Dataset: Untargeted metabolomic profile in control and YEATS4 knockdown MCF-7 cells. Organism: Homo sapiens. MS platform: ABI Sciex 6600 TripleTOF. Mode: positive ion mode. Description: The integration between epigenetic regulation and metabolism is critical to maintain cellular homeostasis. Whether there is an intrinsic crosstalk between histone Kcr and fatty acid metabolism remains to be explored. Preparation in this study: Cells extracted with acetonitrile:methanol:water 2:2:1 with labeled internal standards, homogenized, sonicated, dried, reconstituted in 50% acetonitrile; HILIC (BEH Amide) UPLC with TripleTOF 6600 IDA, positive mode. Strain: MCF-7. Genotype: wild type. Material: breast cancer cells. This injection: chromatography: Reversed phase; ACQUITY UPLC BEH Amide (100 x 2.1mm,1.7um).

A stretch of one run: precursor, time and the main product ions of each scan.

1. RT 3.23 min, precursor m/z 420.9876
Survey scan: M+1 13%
104.996[51]
180.983[34]
214.942[17]
217.011[17]
254.958[17]
256.977[51]
262.194[15]
262.923[15]
267.293[15]
271.019[15]
271.311[15]
277.857[17]
338.996[51]
376.274[100]

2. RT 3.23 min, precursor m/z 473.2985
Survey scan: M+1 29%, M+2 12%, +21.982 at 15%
132.101[19]
180.964[19]
183.156[56]
211.149[100]
217.136[19]
230.284[19]
256.975[38]
263.155[75]
309.946[19]
342.202[38]
370.073[19]
376.285[38]
390.880[19]
414.912[19]

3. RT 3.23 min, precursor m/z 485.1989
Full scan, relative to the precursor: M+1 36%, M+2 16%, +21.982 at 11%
59.061[67]
186.039[33]
232.934[33]
252.788[67]
254.054[33]
256.959[33]
317.061[33]
342.116[100]
353.247[33]
368.143[33]
369.873[33]
414.156[33]
423.160[33]
457.188[67]

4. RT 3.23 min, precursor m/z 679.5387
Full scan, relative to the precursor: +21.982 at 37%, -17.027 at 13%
190.854[20]
229.045[20]
367.375[20]
407.071[20]
432.052[17]
432.716[17]
467.161[20]
485.196[40]
488.511[20]
490.955[20]
499.751[20]
622.397[20]
638.374[20]
679.539[100]

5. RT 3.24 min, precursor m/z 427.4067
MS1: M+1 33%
72.080[100]
84.084[100]
101.066[50]
144.107[100]
147.969[50]
161.134[50]
274.098[50]
298.228[50]
308.898[50]
338.349[50]
352.862[50]
368.329[100]
399.395[50]
410.384[100]

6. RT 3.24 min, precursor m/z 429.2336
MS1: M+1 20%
86.096[100]
126.033[100]
135.838[100]
146.042[100]
181.054[100]
188.044[100]
239.077[100]
252.076[100]
261.023[100]
269.254[100]
275.755[100]
287.156[100]
288.821[100]
308.975[100]

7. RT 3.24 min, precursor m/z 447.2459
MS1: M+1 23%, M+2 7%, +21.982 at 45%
44.050[3]
85.103[3]
86.099[100]
104.058[3]
146.072[4]
149.027[3]
157.138[4]
161.097[10]
174.068[4]
185.137[9]
213.169[3]
259.162[3]
274.189[4]
287.149[16]

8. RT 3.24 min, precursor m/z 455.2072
86.098[13]
112.053[100]
130.925[3]
174.072[3]
214.967[3]
228.110[3]
256.945[3]
287.159[7]
296.967[7]
312.927[3]
328.814[3]
342.259[3]
358.180[3]
372.966[7]

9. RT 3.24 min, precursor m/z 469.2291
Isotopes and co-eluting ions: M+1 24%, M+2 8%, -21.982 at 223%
55.037[3]
112.055[13]
136.057[3]
139.925[3]
174.073[3]
184.077[3]
188.983[3]
197.118[3]
200.807[3]
327.157[7]
352.176[10]
380.185[7]
398.177[47]
469.223[100]

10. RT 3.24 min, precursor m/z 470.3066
66.953[20]
112.024[20]
173.164[20]
182.045[20]
203.797[20]
257.049[20]
327.149[20]
329.285[40]
356.082[20]
370.181[20]
380.155[20]
393.368[20]
398.191[60]
399.199[100]

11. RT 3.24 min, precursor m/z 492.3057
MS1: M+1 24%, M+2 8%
86.099[100]
98.905[6]
140.151[6]
146.066[13]
157.142[6]
161.097[26]
185.133[32]
256.189[13]
274.193[13]
287.154[90]
316.925[13]
330.191[13]
358.196[40]
470.234[13]

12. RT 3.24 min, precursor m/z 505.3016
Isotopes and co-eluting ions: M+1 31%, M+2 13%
42.033[18]
59.062[100]
86.099[18]
174.079[9]
253.893[9]
287.156[18]
346.256[8]
347.864[8]
350.106[8]
352.397[9]
358.175[9]
398.929[9]
430.949[9]
443.840[9]

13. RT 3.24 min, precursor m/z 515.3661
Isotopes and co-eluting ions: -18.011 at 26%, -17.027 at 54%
101.076[67]
114.156[33]
136.064[67]
143.013[67]
213.104[67]
231.110[67]
240.243[100]
248.135[67]
256.968[67]
265.108[100]
268.222[67]
371.973[67]
469.104[67]
497.347[100]

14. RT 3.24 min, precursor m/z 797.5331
199.036[50]
207.230[50]
207.977[50]
211.862[50]
212.251[50]
214.897[50]
222.032[50]
223.158[50]
226.030[50]
244.021[50]
256.927[50]
257.895[50]
264.317[50]
493.350[100]

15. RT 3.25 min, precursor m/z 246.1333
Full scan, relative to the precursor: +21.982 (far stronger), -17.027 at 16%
71.062[23]
74.931[12]
79.054[12]
81.073[23]
85.038[12]
97.069[12]
98.076[46]
98.978[100]
101.024[12]
103.057[46]
107.051[46]
110.073[58]
120.052[12]
246.136[35]

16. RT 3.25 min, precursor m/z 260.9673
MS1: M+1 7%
71.952[9]
85.103[9]
86.104[9]
98.979[100]
99.983[26]
101.014[9]
102.970[17]
141.050[9]
142.011[9]
157.068[9]
158.033[9]
158.928[9]
163.086[9]
168.159[9]

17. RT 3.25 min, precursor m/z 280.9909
57.070[13]
58.076[13]
70.893[13]
72.045[13]
85.033[13]
98.979[38]
102.967[13]
136.064[100]
138.958[26]
150.031[38]
151.028[38]
194.924[26]
198.991[26]
217.096[26]

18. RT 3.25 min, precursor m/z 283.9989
73.028[3]
98.983[3]
119.041[3]
124.012[3]
136.064[100]
137.067[5]
148.068[6]
176.057[3]
192.060[3]
198.987[3]
217.094[3]

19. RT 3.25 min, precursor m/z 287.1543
46.011[50]
59.059[50]
60.054[50]
86.096[50]
98.976[100]
112.055[100]
124.008[50]
136.062[100]
137.052[50]
139.044[50]
151.925[50]
175.203[50]
186.893[50]
214.960[100]

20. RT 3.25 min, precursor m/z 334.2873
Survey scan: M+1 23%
60.050[20]
63.080[20]
65.038[20]
84.059[20]
98.976[40]
147.088[40]
190.926[20]
203.833[20]
232.936[40]
239.172[20]
242.216[100]
250.901[20]
256.966[20]
265.003[20]

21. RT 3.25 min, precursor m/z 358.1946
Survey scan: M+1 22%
85.029[4]
86.100[9]
98.058[4]
98.978[17]
108.057[4]
133.100[9]
154.933[4]
174.853[4]
196.956[4]
214.965[9]
256.975[100]
274.985[13]
297.995[9]
341.105[17]

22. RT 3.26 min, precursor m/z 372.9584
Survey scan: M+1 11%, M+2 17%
43.045[25]
67.030[25]
80.950[25]
90.075[25]
98.976[50]
136.069[25]
155.175[25]
196.950[25]
204.191[25]
214.965[100]
225.762[25]
256.979[50]
274.980[50]
312.927[75]

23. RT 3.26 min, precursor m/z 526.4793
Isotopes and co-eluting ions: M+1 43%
111.054[33]
137.107[33]
144.109[33]
178.045[33]
218.966[33]
240.796[33]
246.943[33]
333.804[67]
334.033[33]
335.942[33]
339.205[33]
340.293[33]
354.167[33]
526.483[100]

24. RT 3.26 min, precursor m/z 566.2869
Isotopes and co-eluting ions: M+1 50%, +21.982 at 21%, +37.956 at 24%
61.038[50]
96.099[50]
120.081[100]
174.062[100]
246.162[50]
262.135[50]
263.112[50]
276.785[50]
282.037[50]
303.944[50]
321.140[50]
326.336[50]
352.986[50]
393.226[100]

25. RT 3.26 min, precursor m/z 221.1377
43.015[50]
56.052[100]
62.983[100]
98.982[50]
103.057[50]
107.048[50]
123.008[50]
126.974[50]
158.089[50]
175.095[50]
178.150[50]
186.076[100]
191.064[50]
204.112[50]

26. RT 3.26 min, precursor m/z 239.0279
56.964[5]
68.964[2]
71.954[5]
80.949[2]
90.876[2]
97.971[2]
98.978[100]
100.991[2]
106.049[2]
112.924[5]
116.991[2]
121.007[2]
127.029[2]
137.992[2]

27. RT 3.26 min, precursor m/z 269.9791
42.013[14]
65.987[14]
71.087[28]
98.979[42]
101.018[14]
110.000[28]
126.049[14]
133.061[14]
133.931[14]
135.089[14]
136.066[100]
137.072[28]
138.076[14]
248.233[28]

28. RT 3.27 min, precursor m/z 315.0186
98.976[82]
144.986[10]
150.912[10]
154.907[10]
155.860[10]
156.127[10]
157.077[10]
181.028[20]
214.959[20]
232.926[100]
250.937[20]
256.977[91]
282.116[20]
296.953[30]

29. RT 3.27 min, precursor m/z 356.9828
40.962[67]
49.947[33]
77.030[33]
85.029[33]
98.979[33]
118.048[33]
125.011[33]
141.155[33]
152.035[33]
169.163[33]
192.996[33]
214.967[100]
256.966[67]
257.981[100]

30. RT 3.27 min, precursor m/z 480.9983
153.132[20]
154.895[20]
163.087[20]
165.953[20]
180.975[20]
181.971[20]
256.970[100]
280.993[40]
323.002[40]
338.981[60]
343.203[40]
378.920[40]
403.001[40]
440.170[60]

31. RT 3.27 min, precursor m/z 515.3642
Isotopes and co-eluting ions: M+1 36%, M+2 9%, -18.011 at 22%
76.928[50]
101.075[100]
136.030[25]
143.019[75]
149.856[25]
157.013[25]
161.034[25]
178.967[25]
193.895[25]
195.222[25]
213.098[50]
265.120[50]
412.896[50]
479.089[50]

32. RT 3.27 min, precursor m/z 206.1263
53.051[15]
59.970[15]
64.934[15]
72.080[15]
83.000[100]
85.012[15]
101.010[29]
107.013[15]
111.009[59]
114.072[15]
124.031[59]
132.043[15]
138.877[15]
160.114[29]

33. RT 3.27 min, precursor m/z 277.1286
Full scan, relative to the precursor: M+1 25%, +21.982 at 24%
76.023[36]
84.048[36]
92.059[9]
98.979[27]
111.010[9]
112.879[9]
120.081[100]
123.058[9]
124.028[9]
140.020[18]
146.101[9]
157.049[27]
166.096[18]
170.884[9]

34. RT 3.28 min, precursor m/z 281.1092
80.088[8]
85.928[8]
98.980[31]
101.044[8]
120.080[8]
134.057[8]
136.066[100]
136.865[8]
148.058[15]
149.031[15]
150.031[31]
151.035[15]
157.045[15]
198.983[23]

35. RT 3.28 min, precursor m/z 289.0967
43.016[20]
96.908[20]
109.994[40]
123.035[20]
136.077[100]
146.923[20]
151.019[20]
181.062[20]
187.974[20]
198.955[20]
215.130[20]
216.993[20]
228.911[20]
270.915[20]

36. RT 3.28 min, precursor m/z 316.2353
59.045[25]
67.917[25]
72.083[25]
86.102[100]
98.976[100]
134.063[25]
136.062[50]
154.944[25]
157.147[25]
179.976[25]
189.034[25]
196.944[25]
214.967[50]
256.977[75]

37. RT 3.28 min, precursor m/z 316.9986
86.075[10]
87.102[10]
98.976[100]
119.093[19]
143.177[10]
147.088[38]
154.084[10]
154.935[10]
180.056[10]
190.928[10]
214.963[19]
234.921[19]
256.975[48]
274.988[19]

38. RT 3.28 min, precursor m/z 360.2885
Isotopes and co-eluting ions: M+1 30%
60.083[25]
61.015[12]
83.049[12]
85.030[100]
98.979[12]
103.041[12]
105.979[12]
125.093[12]
144.105[25]
162.794[25]
214.963[77]
232.967[25]
247.114[25]
258.961[25]

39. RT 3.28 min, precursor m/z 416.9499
43.907[50]
80.074[50]
85.025[50]
130.034[50]
139.982[50]
175.082[50]
204.862[100]
214.952[50]
232.757[50]
233.997[50]
252.101[50]
256.952[50]
258.896[50]
278.788[50]

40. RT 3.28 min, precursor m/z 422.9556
59.066[100]
82.871[50]
103.077[50]
186.983[50]
244.285[50]
254.942[50]
276.238[50]
283.273[50]
296.965[100]
298.961[50]
317.329[50]
336.893[50]
356.719[50]
378.280[50]

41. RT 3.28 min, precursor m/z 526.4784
82.064[7]
84.932[7]
112.125[7]
120.057[7]
138.151[7]
143.087[7]
145.013[7]
152.944[7]
156.857[7]
164.030[7]
169.198[7]
199.876[7]
466.961[22]
526.474[100]

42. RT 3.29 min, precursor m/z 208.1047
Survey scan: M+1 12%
59.052[16]
64.022[16]
71.940[16]
75.039[16]
82.982[16]
85.001[31]
88.003[16]
116.021[16]
123.063[16]
134.058[31]
137.092[13]
178.126[16]
192.152[31]
193.154[100]

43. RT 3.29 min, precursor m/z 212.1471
45.035[100]
48.026[33]
57.048[33]
63.903[33]
89.071[67]
97.062[33]
98.075[67]
112.065[33]
116.892[33]
119.860[33]
126.936[33]
145.054[33]
193.156[67]
208.180[67]

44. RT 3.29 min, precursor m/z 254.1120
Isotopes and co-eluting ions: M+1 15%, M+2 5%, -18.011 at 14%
87.046[3]
91.057[11]
95.051[3]
107.055[3]
119.055[12]
123.044[10]
136.080[100]
147.048[3]
162.089[3]
165.061[8]

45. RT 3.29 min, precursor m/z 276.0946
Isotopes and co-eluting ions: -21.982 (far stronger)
41.038[33]
91.056[67]
97.078[33]
119.055[33]
132.021[33]
133.004[33]
136.079[100]
172.906[33]
184.011[33]
184.211[67]
208.901[33]
213.096[33]
233.196[33]
234.193[33]

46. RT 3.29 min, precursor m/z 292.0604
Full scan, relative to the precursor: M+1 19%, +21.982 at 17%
46.067[43]
46.984[43]
98.979[50]
126.074[50]
172.200[100]
173.172[50]
174.029[50]
185.136[43]
189.047[43]
190.168[50]
191.086[43]
191.795[43]
202.890[50]
204.034[50]

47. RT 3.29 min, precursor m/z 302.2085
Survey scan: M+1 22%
41.952[17]
60.083[35]
86.098[52]
95.088[35]
98.979[52]
102.976[35]
136.066[52]
145.054[52]
162.083[35]
172.955[35]
202.114[100]
216.966[35]
260.965[69]
302.205[52]

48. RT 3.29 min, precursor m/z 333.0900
59.058[25]
77.892[25]
87.110[50]
98.989[50]
130.052[25]
136.046[25]
158.937[25]
165.993[25]
174.025[100]
190.825[25]
192.047[50]
202.114[50]
214.967[25]
227.270[25]

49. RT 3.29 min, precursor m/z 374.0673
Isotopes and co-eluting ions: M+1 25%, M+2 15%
58.934[25]
59.052[25]
85.069[25]
87.897[25]
98.988[50]
107.057[25]
111.049[25]
126.929[25]
143.056[25]
143.979[25]
145.872[25]
174.027[100]
192.039[100]
303.139[50]

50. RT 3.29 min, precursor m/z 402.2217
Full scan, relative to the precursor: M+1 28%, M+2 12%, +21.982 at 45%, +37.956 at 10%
61.012[10]
70.066[21]
71.960[10]
72.073[10]
77.900[10]
86.100[100]
116.074[52]
119.092[10]
146.069[21]
164.895[10]
174.066[21]
214.961[10]
225.895[10]
229.164[21]

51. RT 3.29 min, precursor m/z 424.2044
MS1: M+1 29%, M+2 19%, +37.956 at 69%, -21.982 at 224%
59.059[33]
60.060[33]
86.102[100]
116.071[33]
126.047[33]
177.115[33]
198.250[33]
236.937[33]
240.995[67]
260.064[33]
268.319[33]
287.188[33]
300.721[33]
327.142[100]

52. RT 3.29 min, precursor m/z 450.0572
43.025[50]
46.067[50]
49.962[50]
141.132[50]
184.994[50]
240.958[50]
245.836[50]
258.783[50]
285.053[50]
286.835[50]
291.107[50]
305.733[50]
318.010[100]
319.661[50]

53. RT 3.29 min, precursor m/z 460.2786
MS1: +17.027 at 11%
59.062[67]
78.005[33]
115.043[33]
121.055[33]
202.080[33]
204.951[33]
234.000[33]
239.747[33]
256.775[33]
256.973[33]
260.965[100]
320.783[33]
372.259[33]
382.711[33]

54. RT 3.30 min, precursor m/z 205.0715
44.049[18]
51.924[18]
58.995[35]
75.030[18]
78.952[18]
85.015[70]
86.993[18]
94.030[18]
102.039[70]
104.058[18]
131.065[53]
132.050[35]
135.913[18]
159.065[100]

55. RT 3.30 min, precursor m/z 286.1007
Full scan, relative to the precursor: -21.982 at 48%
46.065[50]
85.015[100]
101.095[50]
107.089[50]
158.100[50]
159.070[50]
166.056[50]
189.105[50]
192.988[50]
193.199[50]
213.993[50]
223.998[50]
224.261[50]
234.895[50]

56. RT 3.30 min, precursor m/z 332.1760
54.979[20]
85.029[20]
86.098[80]
92.044[20]
98.986[60]
116.009[20]
127.124[40]
134.117[20]
137.069[20]
169.072[20]
173.140[100]
189.036[20]
208.881[20]
212.114[40]

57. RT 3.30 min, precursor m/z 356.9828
75.045[50]
82.948[50]
89.057[50]
109.063[50]
122.846[50]
136.072[50]
154.130[50]
158.111[50]
165.087[50]
172.178[50]
180.934[50]
187.060[50]
211.967[50]
214.963[100]

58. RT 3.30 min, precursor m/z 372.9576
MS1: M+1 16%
55.922[33]
77.012[33]
80.968[33]
123.058[33]
137.068[67]
144.925[33]
184.045[33]
196.952[33]
199.983[33]
212.940[33]
214.957[100]
256.984[67]
270.932[67]
312.928[100]

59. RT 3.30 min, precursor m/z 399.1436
47.072[12]
57.070[12]
59.064[12]
73.076[12]
85.103[12]
98.975[12]
103.135[12]
134.123[12]
144.114[23]
163.949[12]
243.107[35]
256.975[100]
340.929[23]
377.172[35]

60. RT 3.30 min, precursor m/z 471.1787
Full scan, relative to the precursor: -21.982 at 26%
239.281[13]
256.966[13]
270.712[13]
301.109[11]
302.745[11]
303.033[13]
344.890[13]
383.899[13]
399.160[13]
412.249[13]
438.786[13]
465.350[13]
468.274[13]
471.177[100]
